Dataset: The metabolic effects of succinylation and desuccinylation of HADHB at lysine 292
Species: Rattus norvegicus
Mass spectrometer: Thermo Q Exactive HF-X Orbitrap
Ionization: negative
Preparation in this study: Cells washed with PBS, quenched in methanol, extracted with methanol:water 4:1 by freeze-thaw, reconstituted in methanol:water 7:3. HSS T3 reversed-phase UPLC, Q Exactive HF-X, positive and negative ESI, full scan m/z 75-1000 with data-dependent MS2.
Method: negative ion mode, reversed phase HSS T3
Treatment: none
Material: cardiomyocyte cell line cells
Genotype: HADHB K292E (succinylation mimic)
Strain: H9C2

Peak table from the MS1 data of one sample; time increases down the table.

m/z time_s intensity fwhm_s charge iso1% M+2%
320.2713 478 2.4e6 5 - - -
210.0772 478 2.3e6 5 - - -
185.0823 478 1.9e6 5 - - -
211.0730 478 1.9e6 9 - - -
183.0665 478 1.8e6 2 - - -
173.0460 478 1.6e6 5 - - -
160.0623 478 1.3e6 7 - - -
227.1043 478 1.3e6 8 - - -
136.0505 478 1.3e6 9 - - -
134.0715 478 9.7e5 4 - - -
373.2955 478 7.7e5 5 - - -
190.0725 478 5.1e5 13 - - -
355.2838 479 3.4e6 5 1 28 -
602.4792 479 5.0e5 8 - - -
115.0026 479 4.3e5 22 - - -
373.0439 480 2.8e6 8 1 34 -
371.0642 480 1.4e6 6 - - -
317.2245 480 9.1e5 4 - - -
227.2008 480 4.9e5 6 - - -
299.0437 480 4.7e5 7 - - -
84.0082 481 4.0e6 5 - - -
563.5041 481 3.6e6 4 1 49 -
92.0105 481 2.1e6 5 - - -
321.2101 481 7.2e5 6 - - -
97.0033 481 4.4e5 9 - - -
99.0189 481 4.1e5 5 - - -
351.1843 481 4.3e6 5 1 24 13
327.2537 481 4.0e6 5 1 17 -
87.0077 481 2.2e6 18 - - -
91.0208 481 1.6e6 8 - - -
129.0547 481 8.5e5 7 - - -
101.0232 481 8.4e5 19 - - -
279.2323 481 4.7e5 11 - - -
183.0040 482 1.0e6 15 - - -
157.1225 482 6.5e5 10 - - -
84.0272 482 4.6e5 10 - - -
379.1980 482 3.9e5 6 - - -
182.9881 483 2.1e6 18 - - -
96.9588 483 2.1e6 4 - - -
386.2729 483 7.2e5 4 - - -
